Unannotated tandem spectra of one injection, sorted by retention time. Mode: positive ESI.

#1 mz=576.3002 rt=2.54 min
[101.072,8%]  [110.071,21%]  [120.081,20%]  [155.093,14%]  [183.150,8%]  [195.113,10%]  [217.120,100%]  [226.118,22%]
[234.108,8%]  [235.119,33%]  [245.128,21%]  [249.098,10%]  [259.136,10%]  [266.125,35%]  [314.171,89%]  [315.168,14%]
[331.161,29%]  [363.177,30%]  [428.214,46%]  [429.215,10%]  [500.235,9%]  [573.313,9%]

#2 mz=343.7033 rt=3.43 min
[112.087,51%]  [113.071,8%]  [115.086,6%]  [120.080,17%]  [127.087,26%]  [140.082,13%]  [152.082,9%]  [154.097,15%]
[155.082,39%]  [157.109,18%]  [169.109,93%]  [170.110,9%]  [186.135,57%]  [197.104,47%]  [214.130,100%]  [215.132,10%]
[217.134,25%]  [229.155,35%]  [274.154,6%]  [294.156,8%]  [310.198,7%]  [311.183,18%]

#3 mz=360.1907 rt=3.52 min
[84.079,24%]  [110.069,29%]  [120.081,39%]  [130.064,39%]  [146.058,20%]  [158.061,20%]  [158.096,22%]  [169.077,100%]
[183.147,26%]  [197.124,25%]  [203.120,32%]  [213.118,24%]  [214.092,22%]  [215.080,20%]  [217.128,20%]  [245.127,24%]
[249.113,41%]  [263.139,78%]  [264.141,23%]  [277.108,32%]  [358.117,50%]  [358.207,25%]

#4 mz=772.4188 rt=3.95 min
[183.149,12%]  [199.108,12%]  [211.143,8%]  [215.138,16%]  [217.133,34%]  [226.116,14%]  [227.102,33%]  [229.153,24%]
[230.114,7%]  [243.134,10%]  [244.128,13%]  [245.127,21%]  [263.138,8%]  [268.164,16%]  [326.206,8%]  [358.196,100%]
[359.198,25%]  [360.195,7%]  [505.265,8%]  [602.316,40%]  [603.322,15%]  [772.419,16%]

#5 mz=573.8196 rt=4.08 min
[116.073,17%]  [120.082,26%]  [171.152,100%]  [187.111,21%]  [199.111,26%]  [199.147,52%]  [217.137,43%]  [227.106,31%]
[229.121,18%]  [229.159,39%]  [245.129,31%]  [342.185,18%]  [344.185,29%]  [425.216,19%]  [426.224,40%]  [426.725,29%]
[427.275,16%]  [455.270,30%]  [472.299,21%]  [474.751,89%]  [475.253,53%]  [475.751,19%]

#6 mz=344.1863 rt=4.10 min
[110.073,100%]  [111.078,12%]  [120.084,14%]  [122.073,13%]  [129.102,25%]  [130.071,19%]  [143.075,14%]  [147.117,19%]
[155.109,15%]  [167.125,18%]  [173.095,15%]  [181.099,19%]  [185.073,18%]  [198.082,12%]  [198.115,12%]  [203.081,12%]
[205.085,13%]  [222.130,12%]  [223.156,12%]  [226.130,13%]  [266.167,21%]  [313.189,15%]

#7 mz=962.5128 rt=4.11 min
[199.111,9%]  [217.137,26%]  [227.107,49%]  [245.133,27%]  [268.170,18%]  [326.176,75%]  [327.179,13%]  [387.244,9%]
[471.232,26%]  [473.247,20%]  [548.281,100%]  [549.284,31%]  [570.300,32%]  [571.302,10%]  [717.370,11%]  [740.410,29%]
[741.410,12%]  [792.405,78%]  [793.407,35%]  [794.411,9%]  [887.478,11%]  [962.514,80%]

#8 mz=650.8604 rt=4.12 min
[133.063,7%]  [136.078,7%]  [155.084,16%]  [173.131,25%]  [183.152,22%]  [201.127,44%]  [211.148,14%]  [213.091,14%]
[217.137,10%]  [229.157,12%]  [230.118,100%]  [231.120,10%]  [244.133,7%]  [245.132,9%]  [252.138,11%]  [300.196,26%]
[337.228,26%]  [338.230,7%]  [365.224,19%]  [399.206,8%]  [594.333,11%]  [609.350,8%]

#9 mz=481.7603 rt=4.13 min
[103.054,9%]  [110.073,13%]  [120.083,100%]  [121.087,11%]  [141.103,12%]  [143.121,11%]  [169.102,8%]  [171.116,8%]
[183.151,13%]  [199.111,29%]  [217.137,61%]  [218.140,9%]  [223.110,35%]  [227.106,64%]  [229.159,11%]  [245.132,35%]
[298.180,8%]  [326.176,27%]  [327.179,9%]  [342.187,8%]  [471.231,12%]  [472.233,8%]

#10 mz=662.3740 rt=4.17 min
[120.082,6%]  [169.134,5%]  [197.128,10%]  [199.109,7%]  [209.093,5%]  [227.103,6%]  [245.114,100%]  [246.117,11%]
[296.197,7%]  [297.189,5%]  [298.177,18%]  [342.182,14%]  [355.161,6%]  [369.249,5%]  [397.245,21%]  [427.271,5%]
[455.265,13%]  [472.290,5%]  [496.313,16%]  [497.317,5%]  [583.324,18%]  [584.326,8%]

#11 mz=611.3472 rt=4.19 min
[120.081,8%]  [148.060,6%]  [169.134,21%]  [195.113,7%]  [197.129,34%]  [201.123,6%]  [209.092,8%]  [217.133,9%]
[245.114,100%]  [246.117,9%]  [296.196,25%]  [342.180,22%]  [355.161,5%]  [367.269,6%]  [395.265,12%]  [427.270,8%]
[455.265,15%]  [472.292,5%]  [492.317,8%]  [555.328,6%]  [583.323,16%]  [584.327,6%]

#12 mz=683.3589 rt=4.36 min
[86.097,8%]  [169.133,13%]  [183.149,12%]  [195.111,13%]  [197.128,15%]  [211.143,10%]  [213.085,13%]  [215.137,10%]
[226.118,17%]  [229.154,17%]  [230.113,100%]  [231.116,11%]  [244.128,8%]  [263.138,40%]  [296.195,8%]  [326.206,9%]
[340.159,20%]  [355.183,12%]  [360.189,47%]  [361.190,15%]  [453.242,14%]  [653.354,8%]

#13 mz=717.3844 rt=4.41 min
[120.081,11%]  [169.133,34%]  [197.128,14%]  [217.132,13%]  [229.153,18%]  [244.127,11%]  [245.113,100%]  [246.117,9%]
[292.128,11%]  [310.138,22%]  [326.206,13%]  [342.179,23%]  [381.211,31%]  [409.206,49%]  [410.209,14%]  [427.268,10%]
[455.262,25%]  [472.288,9%]  [480.278,11%]  [508.272,26%]  [583.320,46%]  [584.323,18%]

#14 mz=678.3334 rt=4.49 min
[116.071,9%]  [183.149,49%]  [184.152,7%]  [211.144,47%]  [212.147,6%]  [229.154,13%]  [240.050,7%]  [244.131,3%]
[258.061,15%]  [325.140,100%]  [326.143,16%]  [326.206,24%]  [327.145,2%]  [327.208,4%]  [353.134,51%]  [354.137,9%]
[450.186,9%]  [451.192,2%]  [563.271,5%]  [678.337,3%]

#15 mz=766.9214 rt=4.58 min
[120.082,26%]  [169.133,58%]  [183.148,36%]  [199.109,48%]  [217.134,29%]  [227.103,44%]  [229.117,24%]  [229.154,65%]
[244.128,24%]  [296.197,24%]  [310.140,36%]  [326.207,22%]  [342.179,31%]  [344.181,79%]  [381.211,62%]  [409.208,100%]
[410.208,37%]  [455.262,36%]  [480.285,30%]  [508.276,62%]  [509.282,21%]  [583.320,100%]

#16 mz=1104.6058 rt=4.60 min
[199.107,10%]  [200.138,17%]  [227.102,19%]  [228.133,14%]  [229.153,9%]  [245.115,9%]  [308.196,10%]  [326.204,12%]
[344.180,100%]  [345.184,20%]  [409.245,9%]  [583.321,25%]  [638.348,12%]  [926.496,30%]  [927.493,15%]  [948.474,14%]
[990.546,39%]  [991.047,40%]  [991.554,16%]  [992.047,15%]  [1032.605,9%]  [1104.607,17%]

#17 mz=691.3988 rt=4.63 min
[120.081,41%]  [183.149,75%]  [195.112,32%]  [199.108,66%]  [211.144,82%]  [217.132,48%]  [227.103,61%]  [229.118,33%]
[229.154,44%]  [245.126,49%]  [250.118,72%]  [308.197,31%]  [326.206,39%]  [342.180,63%]  [344.182,95%]  [363.202,32%]
[427.269,26%]  [455.263,56%]  [472.292,36%]  [583.321,100%]  [584.325,27%]  [689.348,35%]

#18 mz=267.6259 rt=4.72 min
[86.099,6%]  [103.054,6%]  [110.071,58%]  [111.077,4%]  [121.064,7%]  [131.049,8%]  [140.050,22%]  [141.055,7%]
[166.058,4%]  [167.060,100%]  [168.064,22%]  [178.135,6%]  [185.072,69%]  [186.075,9%]  [194.072,7%]  [195.055,6%]
[209.104,5%]  [212.081,13%]  [213.067,14%]  [214.072,4%]  [227.112,8%]  [262.132,4%]

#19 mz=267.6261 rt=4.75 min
[81.048,7%]  [83.062,5%]  [84.081,7%]  [93.045,5%]  [103.051,5%]  [105.032,5%]  [110.071,52%]  [111.078,5%]
[120.079,5%]  [140.050,28%]  [141.054,5%]  [167.060,100%]  [168.063,9%]  [178.133,5%]  [185.070,59%]  [186.075,14%]
[195.055,10%]  [209.105,5%]  [212.081,13%]  [213.065,16%]  [227.114,5%]  [262.133,6%]

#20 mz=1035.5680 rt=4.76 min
[227.102,8%]  [229.154,21%]  [245.113,100%]  [246.115,11%]  [308.159,8%]  [326.206,11%]  [342.180,14%]  [344.181,21%]
[356.145,8%]  [455.269,12%]  [537.302,9%]  [583.320,51%]  [584.325,18%]  [638.350,18%]  [682.391,8%]  [827.430,40%]
[828.429,15%]  [829.428,8%]  [848.448,9%]  [926.491,9%]  [1032.607,18%]  [1033.606,10%]

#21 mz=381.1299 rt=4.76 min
[105.057,7%]  [116.067,8%]  [119.050,9%]  [120.080,10%]  [129.101,11%]  [130.064,10%]  [144.043,9%]  [154.051,7%]
[162.066,14%]  [167.058,9%]  [185.073,12%]  [192.137,20%]  [195.060,9%]  [200.067,12%]  [235.122,8%]  [248.129,8%]
[280.145,19%]  [294.157,10%]  [333.137,9%]  [337.164,18%]  [363.128,18%]  [381.129,100%]

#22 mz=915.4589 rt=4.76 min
[211.143,34%]  [215.137,18%]  [217.133,18%]  [227.101,34%]  [229.154,46%]  [230.114,25%]  [244.130,16%]  [245.114,30%]
[282.157,15%]  [310.153,23%]  [326.207,15%]  [328.161,24%]  [344.180,100%]  [345.183,16%]  [346.191,15%]  [425.219,20%]
[455.265,16%]  [583.320,23%]  [588.301,41%]  [589.301,24%]  [768.394,27%]  [897.450,23%]

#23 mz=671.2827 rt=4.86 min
[110.072,10%]  [116.068,9%]  [129.102,9%]  [183.148,10%]  [217.128,11%]  [229.153,44%]  [230.157,14%]  [244.128,14%]
[250.098,10%]  [252.076,89%]  [252.131,9%]  [253.081,17%]  [266.130,9%]  [268.107,29%]  [269.112,11%]  [278.091,100%]
[279.094,18%]  [296.103,61%]  [297.106,15%]  [361.124,9%]  [425.125,30%]  [443.135,12%]

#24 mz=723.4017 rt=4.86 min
[86.097,14%]  [129.104,21%]  [183.149,27%]  [199.108,25%]  [211.143,13%]  [217.129,17%]  [227.104,21%]  [229.117,17%]
[229.155,100%]  [244.126,17%]  [261.133,39%]  [289.129,32%]  [326.207,20%]  [342.182,15%]  [344.179,29%]  [386.182,20%]
[439.291,12%]  [455.259,17%]  [486.263,12%]  [537.295,13%]  [583.321,46%]  [638.346,14%]

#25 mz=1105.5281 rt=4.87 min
[199.109,8%]  [215.142,5%]  [229.153,12%]  [230.111,5%]  [230.157,5%]  [245.111,10%]  [308.199,5%]  [310.150,5%]
[323.178,7%]  [326.210,9%]  [332.202,5%]  [338.122,5%]  [342.181,6%]  [344.180,14%]  [345.182,5%]  [583.326,6%]
[594.332,7%]  [926.493,6%]  [1084.551,8%]  [1085.547,6%]  [1103.574,6%]  [1105.530,100%]

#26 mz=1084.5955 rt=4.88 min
[183.151,11%]  [199.107,12%]  [227.102,29%]  [229.154,10%]  [337.223,12%]  [344.181,100%]  [345.183,20%]  [365.217,12%]
[409.240,13%]  [455.262,10%]  [537.297,10%]  [583.319,36%]  [584.325,14%]  [620.336,11%]  [638.349,22%]  [839.423,12%]
[848.453,9%]  [926.493,33%]  [927.500,22%]  [1032.602,14%]  [1033.607,12%]  [1055.551,10%]

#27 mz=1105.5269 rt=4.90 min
[86.094,10%]  [199.108,11%]  [227.105,8%]  [229.153,10%]  [230.155,8%]  [244.128,16%]  [245.114,13%]  [256.125,8%]
[326.166,11%]  [326.206,18%]  [342.182,10%]  [344.176,17%]  [360.192,9%]  [450.219,9%]  [473.256,10%]  [583.323,11%]
[584.319,9%]  [594.317,8%]  [644.349,12%]  [1085.537,10%]  [1103.570,9%]  [1105.529,100%]

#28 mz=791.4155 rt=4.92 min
[116.070,5%]  [183.149,34%]  [184.152,5%]  [211.143,16%]  [212.146,5%]  [229.154,100%]  [230.113,6%]  [230.157,13%]
[244.127,8%]  [258.059,6%]  [314.165,5%]  [325.140,60%]  [326.142,9%]  [326.206,8%]  [353.135,55%]  [354.138,16%]
[439.289,19%]  [440.290,7%]  [450.187,19%]  [451.190,6%]  [563.269,19%]  [791.416,7%]

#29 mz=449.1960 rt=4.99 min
[110.073,8%]  [120.080,12%]  [133.066,14%]  [139.088,11%]  [170.098,10%]  [179.151,8%]  [182.096,7%]  [183.113,8%]
[188.142,19%]  [197.107,20%]  [199.122,100%]  [200.125,25%]  [207.150,10%]  [234.054,14%]  [235.143,8%]  [251.080,72%]
[252.082,20%]  [331.126,8%]  [332.139,11%]  [349.171,32%]  [424.222,8%]  [449.195,18%]

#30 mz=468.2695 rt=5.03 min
[93.052,17%]  [118.064,18%]  [120.079,29%]  [129.102,33%]  [136.072,23%]  [137.080,17%]  [155.082,26%]  [156.077,25%]
[179.112,22%]  [183.148,22%]  [185.067,18%]  [211.134,28%]  [217.117,24%]  [235.118,29%]  [247.136,18%]  [254.095,18%]
[278.086,21%]  [280.143,100%]  [281.146,20%]  [296.155,20%]  [309.242,44%]  [338.142,21%]

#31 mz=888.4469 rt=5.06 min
[155.081,8%]  [211.144,6%]  [227.104,11%]  [229.153,46%]  [230.113,5%]  [230.153,10%]  [240.169,6%]  [244.127,5%]
[252.133,6%]  [286.177,18%]  [287.175,5%]  [326.207,13%]  [337.222,6%]  [344.176,19%]  [359.159,18%]  [360.162,5%]
[360.175,7%]  [365.212,9%]  [383.226,100%]  [384.231,20%]  [506.230,6%]  [627.353,6%]

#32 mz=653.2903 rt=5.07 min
[136.074,6%]  [169.131,3%]  [182.080,3%]  [183.148,5%]  [217.117,40%]  [218.121,5%]  [229.155,7%]  [244.128,4%]
[245.115,4%]  [286.175,3%]  [296.101,34%]  [297.105,9%]  [298.152,3%]  [306.087,3%]  [308.137,3%]  [324.096,100%]
[325.098,18%]  [326.205,4%]  [344.187,3%]  [437.179,13%]  [438.184,6%]  [455.261,3%]

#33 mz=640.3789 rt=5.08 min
[110.071,10%]  [116.070,14%]  [120.081,14%]  [129.108,19%]  [136.074,11%]  [174.102,12%]  [181.138,14%]  [183.149,55%]
[211.143,32%]  [215.138,15%]  [227.105,15%]  [229.151,20%]  [233.129,11%]  [280.142,31%]  [281.144,20%]  [287.185,100%]
[288.189,53%]  [308.139,16%]  [309.101,12%]  [315.180,35%]  [316.184,14%]  [326.204,25%]

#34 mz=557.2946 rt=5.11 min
[110.070,15%]  [136.072,10%]  [159.078,12%]  [170.117,15%]  [185.065,11%]  [195.113,11%]  [201.125,10%]  [217.125,11%]
[229.153,11%]  [262.146,11%]  [263.137,100%]  [264.114,13%]  [264.141,17%]  [265.115,11%]  [266.130,13%]  [267.109,11%]
[280.143,45%]  [281.149,18%]  [295.164,38%]  [308.130,11%]  [360.190,76%]  [361.197,12%]

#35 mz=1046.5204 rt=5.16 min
[155.082,23%]  [211.141,25%]  [213.126,27%]  [226.116,19%]  [229.153,60%]  [230.110,21%]  [245.118,20%]  [261.158,24%]
[344.183,23%]  [360.182,25%]  [383.229,100%]  [384.232,23%]  [399.194,22%]  [402.176,21%]  [490.253,30%]  [496.277,23%]
[627.346,35%]  [646.297,26%]  [1028.521,54%]  [1029.512,43%]  [1029.575,23%]  [1046.514,50%]

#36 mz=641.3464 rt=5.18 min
[101.072,41%]  [102.055,36%]  [120.081,39%]  [167.121,40%]  [199.107,42%]  [215.137,50%]  [227.107,100%]  [229.152,73%]
[230.111,49%]  [245.122,52%]  [255.111,50%]  [267.130,43%]  [294.174,45%]  [324.206,51%]  [326.204,55%]  [342.181,95%]
[343.180,43%]  [344.183,64%]  [450.273,42%]  [455.252,54%]  [531.280,44%]  [623.358,57%]

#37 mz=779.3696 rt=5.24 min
[129.100,2%]  [183.146,2%]  [185.069,3%]  [198.123,6%]  [213.063,3%]  [226.120,12%]  [227.121,3%]  [229.150,3%]
[280.144,59%]  [281.147,14%]  [282.151,2%]  [308.138,100%]  [309.142,24%]  [310.143,4%]  [355.162,6%]  [356.159,3%]
[454.228,2%]  [455.211,3%]  [472.239,23%]  [472.306,2%]  [473.241,3%]  [779.368,3%]

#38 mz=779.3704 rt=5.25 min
[198.124,3%]  [226.117,13%]  [280.143,58%]  [281.147,13%]  [308.139,100%]  [309.142,21%]  [355.158,7%]  [357.175,3%]
[454.228,4%]  [455.213,2%]  [472.239,17%]  [473.239,5%]

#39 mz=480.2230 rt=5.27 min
[84.044,8%]  [110.072,10%]  [120.080,8%]  [129.101,21%]  [136.080,9%]  [167.060,14%]  [168.059,10%]  [185.071,19%]
[185.126,7%]  [186.071,8%]  [195.057,9%]  [213.067,23%]  [214.068,8%]  [224.082,10%]  [238.097,39%]  [248.119,15%]
[266.091,36%]  [266.128,100%]  [267.092,9%]  [267.129,33%]  [294.126,10%]  [323.140,10%]

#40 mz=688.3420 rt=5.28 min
[110.069,10%]  [116.071,23%]  [129.103,6%]  [130.069,6%]  [157.109,6%]  [183.150,56%]  [184.149,5%]  [211.144,52%]
[217.117,6%]  [229.154,17%]  [230.113,7%]  [245.109,7%]  [250.061,9%]  [268.074,8%]  [326.207,24%]  [327.207,10%]
[335.149,100%]  [336.153,25%]  [337.160,6%]  [363.143,56%]  [364.149,15%]  [460.200,10%]

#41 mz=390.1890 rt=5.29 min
[84.083,12%]  [94.071,15%]  [95.059,14%]  [109.108,12%]  [129.100,22%]  [136.076,13%]  [167.062,16%]  [169.077,16%]
[183.068,18%]  [185.072,13%]  [213.066,18%]  [217.086,13%]  [229.145,12%]  [231.119,15%]  [280.143,100%]  [281.145,26%]
[292.164,13%]  [299.184,13%]  [308.136,17%]  [311.707,13%]  [330.852,13%]  [370.062,13%]

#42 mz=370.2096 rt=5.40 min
[167.061,26%]  [183.054,15%]  [185.070,35%]  [188.045,32%]  [195.055,30%]  [206.055,13%]  [211.049,21%]  [212.051,13%]
[213.067,31%]  [229.154,20%]  [231.121,17%]  [236.079,72%]  [237.085,13%]  [268.070,13%]  [273.133,100%]  [274.139,24%]
[278.127,39%]  [301.127,25%]  [306.123,67%]  [324.133,71%]  [325.134,22%]  [352.126,29%]

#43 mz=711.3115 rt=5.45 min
[102.058,5%]  [120.083,7%]  [136.076,6%]  [197.128,5%]  [200.241,6%]  [203.061,6%]  [215.141,5%]  [229.154,68%]
[230.158,11%]  [245.112,7%]  [263.141,5%]  [273.105,6%]  [280.143,7%]  [293.201,6%]  [308.101,100%]  [309.105,35%]
[310.187,6%]  [336.097,60%]  [337.100,16%]  [360.186,5%]  [483.168,7%]  [583.309,6%]

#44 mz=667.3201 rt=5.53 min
[120.083,3%]  [136.074,2%]  [167.061,2%]  [185.070,5%]  [195.053,8%]  [196.057,2%]  [213.064,5%]  [229.154,6%]
[235.115,2%]  [264.112,100%]  [265.113,21%]  [266.119,2%]  [292.107,97%]  [293.110,18%]  [310.144,2%]  [439.178,3%]
[622.027,6%]  [623.025,3%]

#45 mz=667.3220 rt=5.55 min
[167.060,2%]  [185.072,3%]  [195.053,3%]  [213.066,3%]  [264.113,100%]  [265.115,18%]  [292.108,94%]  [293.111,21%]
[294.111,3%]

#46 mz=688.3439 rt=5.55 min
[116.071,8%]  [183.149,72%]  [184.151,8%]  [211.144,58%]  [212.146,7%]  [229.154,7%]  [250.060,12%]  [251.061,3%]
[267.086,2%]  [268.071,24%]  [269.075,4%]  [326.206,28%]  [327.208,6%]  [335.149,100%]  [336.151,22%]  [337.155,3%]
[363.145,59%]  [364.146,15%]  [460.195,17%]  [461.198,5%]  [573.279,3%]

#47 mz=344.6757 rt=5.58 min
[86.097,5%]  [105.035,35%]  [105.056,5%]  [106.037,4%]  [110.069,9%]  [116.070,17%]  [117.077,4%]  [154.160,4%]
[167.061,5%]  [185.070,5%]  [222.063,6%]  [231.121,5%]  [240.073,6%]  [250.061,36%]  [251.063,7%]  [267.087,25%]
[268.071,67%]  [269.075,14%]  [279.209,4%]  [293.098,5%]  [335.149,100%]  [336.150,12%]

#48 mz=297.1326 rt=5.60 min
[71.902,5%]  [88.023,6%]  [103.054,5%]  [105.070,31%]  [106.072,7%]  [109.100,8%]  [110.070,6%]  [111.050,6%]
[113.960,6%]  [121.922,5%]  [123.082,9%]  [133.065,100%]  [134.067,15%]  [138.064,6%]  [145.103,11%]  [167.123,6%]
[172.056,7%]  [185.018,6%]  [185.123,5%]  [204.138,6%]  [250.087,10%]  [295.159,6%]

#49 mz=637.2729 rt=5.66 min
[93.015,13%]  [98.058,14%]  [112.075,14%]  [120.079,17%]  [121.081,13%]  [136.123,16%]  [155.009,18%]  [210.054,14%]
[219.218,22%]  [229.157,23%]  [231.103,13%]  [279.166,13%]  [311.256,100%]  [312.263,40%]  [327.667,13%]  [341.115,13%]
[359.176,13%]  [422.252,14%]  [439.203,13%]  [464.951,14%]  [582.328,13%]  [598.834,13%]

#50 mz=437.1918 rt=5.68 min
[81.072,12%]  [93.071,13%]  [95.099,13%]  [105.036,12%]  [110.071,21%]  [129.104,21%]  [164.117,12%]  [172.080,12%]
[178.129,14%]  [183.149,16%]  [213.109,14%]  [221.105,12%]  [250.139,13%]  [256.100,12%]  [281.121,13%]  [291.117,19%]
[297.240,14%]  [311.816,12%]  [391.138,14%]  [402.675,14%]  [435.271,13%]  [437.191,100%]

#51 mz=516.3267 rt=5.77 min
[98.984,28%]  [102.061,13%]  [111.117,12%]  [112.089,13%]  [114.136,13%]  [124.999,66%]  [128.125,13%]  [130.044,13%]
[133.084,14%]  [134.094,15%]  [147.111,13%]  [155.175,22%]  [169.026,87%]  [170.035,12%]  [177.112,15%]  [257.074,19%]
[306.160,12%]  [319.117,42%]  [473.283,100%]  [474.286,21%]  [475.279,12%]  [516.325,38%]

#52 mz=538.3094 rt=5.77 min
[110.070,9%]  [129.102,10%]  [156.069,17%]  [158.075,9%]  [196.221,9%]  [223.158,9%]  [260.117,9%]  [266.131,15%]
[280.143,15%]  [281.144,14%]  [323.084,30%]  [334.020,9%]  [353.258,11%]  [392.223,10%]  [415.300,100%]  [416.297,33%]
[477.251,13%]  [495.268,69%]  [496.273,19%]  [497.265,11%]  [499.176,12%]  [538.308,59%]

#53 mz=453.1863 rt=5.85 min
[84.081,4%]  [134.068,5%]  [144.048,5%]  [147.113,4%]  [166.067,4%]  [168.072,5%]  [175.036,4%]  [185.069,9%]
[189.161,4%]  [211.147,6%]  [219.215,4%]  [222.002,4%]  [223.069,4%]  [225.925,4%]  [229.191,4%]  [246.072,4%]
[251.153,5%]  [314.124,13%]  [342.118,5%]  [346.811,4%]  [451.152,5%]  [453.187,100%]

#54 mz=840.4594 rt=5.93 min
[183.146,15%]  [183.165,13%]  [211.145,20%]  [229.153,100%]  [230.113,11%]  [230.156,23%]  [245.106,14%]  [254.253,15%]
[285.240,54%]  [286.245,15%]  [374.160,81%]  [374.233,12%]  [402.152,48%]  [403.161,12%]  [404.155,12%]  [408.249,13%]
[426.260,21%]  [437.193,12%]  [439.288,24%]  [499.207,14%]  [594.327,15%]  [807.365,11%]

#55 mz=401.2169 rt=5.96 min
[86.100,14%]  [103.053,13%]  [105.032,38%]  [110.070,21%]  [115.964,30%]  [133.970,13%]  [139.086,12%]  [183.146,17%]
[198.129,13%]  [229.155,17%]  [229.922,15%]  [250.061,28%]  [255.096,15%]  [265.143,16%]  [268.073,43%]  [272.141,16%]
[307.085,16%]  [327.991,13%]  [335.150,100%]  [336.153,16%]  [363.141,44%]  [399.302,30%]

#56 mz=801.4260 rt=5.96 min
[112.083,12%]  [125.101,16%]  [129.112,13%]  [156.079,14%]  [183.149,23%]  [184.153,18%]  [211.142,12%]  [229.154,100%]
[230.110,15%]  [230.157,14%]  [235.118,13%]  [268.074,38%]  [311.259,49%]  [312.265,13%]  [335.149,40%]  [363.143,93%]
[364.151,16%]  [437.187,13%]  [439.298,20%]  [444.283,13%]  [447.183,16%]  [460.195,32%]

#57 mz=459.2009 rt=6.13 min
[86.092,5%]  [116.072,8%]  [123.117,5%]  [133.067,9%]  [138.094,10%]  [147.120,7%]  [167.059,8%]  [168.065,5%]
[172.978,5%]  [179.123,5%]  [185.073,14%]  [186.073,8%]  [195.056,16%]  [213.065,13%]  [221.106,6%]  [248.116,16%]
[266.128,100%]  [267.132,31%]  [268.126,6%]  [294.124,9%]  [300.175,5%]  [314.126,10%]

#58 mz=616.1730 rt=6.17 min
[115.053,17%]  [130.049,14%]  [152.112,16%]  [157.049,14%]  [211.144,12%]  [215.134,12%]  [256.154,12%]  [301.981,12%]
[309.056,12%]  [310.272,15%]  [311.255,15%]  [393.975,13%]  [421.154,12%]  [540.010,13%]  [555.156,15%]  [557.162,40%]
[558.173,14%]  [559.155,12%]  [583.247,12%]  [584.258,16%]  [614.182,14%]  [616.176,100%]

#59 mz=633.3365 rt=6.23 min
[116.070,5%]  [167.057,4%]  [183.152,16%]  [184.148,3%]  [185.069,5%]  [195.054,3%]  [211.144,7%]  [213.065,4%]
[213.142,3%]  [224.082,2%]  [229.156,10%]  [244.128,2%]  [262.135,3%]  [280.144,100%]  [281.147,22%]  [282.146,4%]
[308.138,57%]  [309.141,17%]  [326.209,13%]  [327.206,6%]  [405.192,4%]  [437.193,3%]

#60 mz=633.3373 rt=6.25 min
[62.969,3%]  [86.099,4%]  [120.081,3%]  [126.055,3%]  [167.060,4%]  [183.147,6%]  [211.143,18%]  [211.191,3%]
[213.067,7%]  [227.104,4%]  [229.154,7%]  [241.130,3%]  [272.948,3%]  [280.145,100%]  [281.146,23%]  [282.148,5%]
[308.137,75%]  [309.142,16%]  [326.206,14%]  [327.208,4%]  [437.193,3%]  [518.296,4%]

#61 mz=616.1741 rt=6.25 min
[119.086,7%]  [161.065,6%]  [172.150,6%]  [188.101,6%]  [197.064,6%]  [242.097,6%]  [249.087,10%]  [299.146,10%]
[325.274,8%]  [339.199,8%]  [360.216,7%]  [364.238,7%]  [377.157,8%]  [415.228,7%]  [479.573,7%]  [540.006,13%]
[557.162,37%]  [558.164,12%]  [586.033,6%]  [602.283,9%]  [614.175,9%]  [616.172,100%]

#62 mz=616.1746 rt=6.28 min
[120.081,9%]  [216.115,9%]  [226.116,9%]  [229.151,10%]  [230.119,9%]  [244.133,9%]  [313.267,11%]  [325.270,10%]
[326.118,9%]  [326.271,10%]  [361.186,9%]  [407.182,10%]  [416.026,9%]  [461.205,20%]  [468.270,9%]  [477.988,11%]
[498.154,14%]  [557.162,37%]  [558.173,9%]  [599.359,9%]  [614.181,10%]  [616.173,100%]

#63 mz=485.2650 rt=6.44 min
[85.083,5%]  [109.067,6%]  [120.965,9%]  [129.107,5%]  [136.928,8%]  [175.149,6%]  [195.004,10%]  [227.185,5%]
[270.951,5%]  [320.112,6%]  [325.205,5%]  [325.272,47%]  [341.227,5%]  [347.250,5%]  [365.265,12%]  [427.221,28%]
[443.184,11%]  [445.167,5%]  [445.229,100%]  [445.315,6%]  [446.228,14%]  [461.195,20%]

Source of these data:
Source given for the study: environmental samples
MS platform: maXis
Preparation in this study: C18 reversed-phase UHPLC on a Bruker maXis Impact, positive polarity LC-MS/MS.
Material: bacterial isolate
Setting: cave
Study: Cave Bacteria Metabolic Profiling
MassIVE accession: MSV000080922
